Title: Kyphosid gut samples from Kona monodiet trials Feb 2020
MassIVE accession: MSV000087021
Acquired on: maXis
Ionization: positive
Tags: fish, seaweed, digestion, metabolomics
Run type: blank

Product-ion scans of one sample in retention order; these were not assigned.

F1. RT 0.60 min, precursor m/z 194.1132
105.060 41
107.041 989
108.046 61
135.038 999
136.041 90
194.115 116

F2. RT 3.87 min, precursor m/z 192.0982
107.043 92
107.064 114
108.073 151
122.053 194
134.054 350
135.037 47
149.079 85
150.085 755
164.064 40
181.069 179
192.099 999

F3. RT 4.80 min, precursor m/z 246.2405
88.068 118
102.084 30
106.078 104
202.212 42
228.229 209
229.230 36
246.241 999

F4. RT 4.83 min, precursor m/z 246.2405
88.067 161
102.083 86
106.078 74
184.205 33
202.215 81
228.230 226
246.241 999

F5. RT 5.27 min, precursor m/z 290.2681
88.066 302
118.079 91
122.075 89
242.246 999
243.248 260
272.255 61
290.269 439

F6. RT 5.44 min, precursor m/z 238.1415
108.073 29
109.058 65
119.078 46
120.073 22
121.081 39
135.099 30
136.106 233
148.070 114
149.077 24
150.122 38
162.088 24
178.118 999
179.122 83
238.142 61

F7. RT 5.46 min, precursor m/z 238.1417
94.056 36
108.072 45
109.057 139
119.079 64
121.081 56
136.106 243
137.089 73
137.108 34
148.071 198
149.078 35
150.123 37
178.119 999
179.120 90
238.140 90

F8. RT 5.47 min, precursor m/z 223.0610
151.020 139
169.030 140
190.997 679
192.001 169
192.996 129
207.030 860
208.028 118
209.009 999
210.014 106
211.002 147

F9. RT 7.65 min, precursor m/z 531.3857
134.997 40
200.949 62
531.386 999

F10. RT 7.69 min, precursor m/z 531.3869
194.998 38
200.949 113
531.387 999

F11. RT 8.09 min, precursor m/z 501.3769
90.968 52
184.883 101
226.949 124
501.377 999

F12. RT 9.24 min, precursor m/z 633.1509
184.886 61
200.945 33
294.861 55
346.788 70
362.849 53
633.152 999

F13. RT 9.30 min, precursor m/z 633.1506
184.883 102
226.945 51
633.148 999

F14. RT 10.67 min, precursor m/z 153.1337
96.072 193
111.082 40
125.101 77
153.133 999

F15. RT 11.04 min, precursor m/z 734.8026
90.968 125
158.959 380
190.920 18
200.951 55
216.920 35
218.915 25
226.949 999
227.950 40
294.936 45
326.897 26
362.926 126
430.918 35
691.507 34

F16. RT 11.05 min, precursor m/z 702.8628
90.967 68
132.981 25
158.960 248
159.963 20
200.948 109
216.919 37
226.948 999
227.953 46
228.951 20
294.942 62
328.895 25
362.925 110
363.931 21
430.914 45

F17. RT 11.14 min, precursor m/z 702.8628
90.968 87
158.959 317
200.950 44
226.949 999
227.951 52
228.952 27
294.938 69
362.926 146
363.925 19
430.911 52
699.637 18

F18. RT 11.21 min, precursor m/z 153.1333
96.072 103
98.077 28
111.086 37
125.101 76
153.133 999

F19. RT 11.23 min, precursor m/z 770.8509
90.969 59
158.959 234
200.948 89
216.921 24
226.949 999
227.953 30
228.949 20
294.936 74
336.924 14
362.927 186
363.929 35
430.915 111
498.894 15

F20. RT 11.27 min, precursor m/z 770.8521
90.968 58
158.959 126
200.949 39
218.914 15
226.949 999
227.954 61
294.939 50
336.928 16
362.927 194
364.928 12
430.913 90
431.918 19

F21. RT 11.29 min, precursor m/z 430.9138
90.968 841
91.972 27
158.959 999
159.961 20
184.885 31
226.949 460
227.950 19
361.109 17
428.327 16
429.316 16

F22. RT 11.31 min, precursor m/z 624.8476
90.966 48
158.959 125
200.950 37
216.921 84
218.917 37
226.947 200
352.898 29
415.968 24
475.997 28
477.982 27
540.009 114
541.002 28
622.029 999
623.031 183

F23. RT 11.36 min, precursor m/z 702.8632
90.968 100
158.958 199
159.960 15
200.952 19
226.949 999
227.952 41
228.953 21
294.937 56
362.925 123
363.927 11
430.913 47

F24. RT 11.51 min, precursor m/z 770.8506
90.967 20
158.959 180
200.950 44
216.918 13
226.949 999
227.952 50
294.937 65
362.926 252
363.929 16
430.913 130
498.901 21
566.887 17

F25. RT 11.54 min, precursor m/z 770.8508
90.968 44
158.959 222
200.948 16
216.918 11
226.949 999
227.952 49
228.951 12
294.938 62
336.932 14
362.927 220
363.930 25
430.913 94
498.902 18
566.887 12

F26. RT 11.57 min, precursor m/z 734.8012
90.968 71
158.959 239
200.950 16
218.919 14
226.949 999
227.953 37
228.954 26
294.938 51
362.927 125
363.932 15
430.916 89
566.888 17
691.512 31

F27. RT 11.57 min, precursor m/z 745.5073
83.051 405
90.968 58
158.960 120
200.949 999
226.950 510
268.966 49
270.982 58
336.928 419
339.012 55
362.928 127
404.916 145
430.916 77
472.903 56

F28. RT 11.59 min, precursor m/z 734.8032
90.968 73
123.036 15
158.960 320
200.950 38
226.949 999
227.953 31
228.951 15
294.939 43
336.928 17
362.926 143
430.918 52
498.907 17
673.507 25
691.515 22

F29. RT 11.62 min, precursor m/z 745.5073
83.051 513
90.968 105
134.997 60
158.959 281
200.949 999
216.921 146
226.950 545
268.957 89
270.978 196
336.926 459
347.092 73
362.924 61
404.914 118
430.919 56

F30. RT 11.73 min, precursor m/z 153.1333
96.072 117
98.076 32
111.084 60
125.101 113
137.100 35
138.108 24
153.134 999

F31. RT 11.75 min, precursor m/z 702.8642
90.967 72
158.959 275
200.948 19
226.949 999
227.953 47
228.954 14
294.938 54
362.926 138
430.913 54

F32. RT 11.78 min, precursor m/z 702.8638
90.967 58
158.958 225
226.949 999
227.951 50
294.938 62
362.925 127
363.928 16
430.914 61

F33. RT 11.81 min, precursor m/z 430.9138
90.968 903
91.972 12
108.980 12
158.959 999
159.963 36
160.963 20
162.047 12
226.949 408
361.107 11

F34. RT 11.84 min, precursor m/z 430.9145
90.968 791
158.959 999
159.964 39
226.949 437
227.956 25
361.112 30
429.284 16

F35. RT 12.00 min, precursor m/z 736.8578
90.968 57
158.959 265
200.949 26
226.949 999
227.953 41
228.955 22
294.938 37
362.925 149
363.925 14
430.917 95
498.904 16
566.895 18
691.510 32
692.525 14

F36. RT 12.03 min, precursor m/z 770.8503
90.967 46
158.959 161
226.949 999
227.953 29
228.954 12
294.939 60
362.926 231
363.926 16
430.915 133
498.899 17
566.894 13

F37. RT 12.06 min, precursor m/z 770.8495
90.969 44
158.959 206
200.951 12
226.949 999
227.953 26
228.954 15
294.937 68
362.926 262
363.927 19
430.913 143
431.917 10
498.901 28
566.888 11

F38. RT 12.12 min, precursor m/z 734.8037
90.968 69
158.959 268
226.949 999
227.953 35
228.954 26
294.938 58
362.926 153
363.927 14
430.911 80
498.902 30
634.873 12
673.507 15
674.508 12
691.510 17

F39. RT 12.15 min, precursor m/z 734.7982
90.968 107
158.959 191
200.949 14
226.949 999
227.953 35
228.954 19
294.937 50
362.926 197
430.911 90
533.009 15
566.893 16
634.877 11
673.495 34
691.518 22

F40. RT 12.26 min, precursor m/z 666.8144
90.968 149
158.959 432
159.964 17
200.948 16
226.949 999
227.951 61
256.965 13
294.935 40
362.926 58
430.909 18

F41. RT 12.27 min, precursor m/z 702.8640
90.968 67
158.960 219
200.949 16
226.949 999
227.953 34
294.937 58
336.924 10
362.926 133
430.915 53

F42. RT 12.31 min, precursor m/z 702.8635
90.968 85
158.959 257
159.964 17
200.947 25
226.949 999
227.952 40
294.937 61
362.926 157
430.912 62
498.897 15

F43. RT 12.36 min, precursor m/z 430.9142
90.968 811
158.959 999
159.963 34
184.885 69
226.949 377
365.110 23

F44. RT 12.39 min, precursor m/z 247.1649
83.050 43
107.053 76
124.081 999
125.084 42
148.082 272
163.097 29
165.109 116
187.096 26
189.111 32
245.149 35

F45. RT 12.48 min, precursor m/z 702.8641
90.968 62
158.959 234
226.949 999
227.952 39
228.956 12
294.939 41
362.926 150
430.915 71
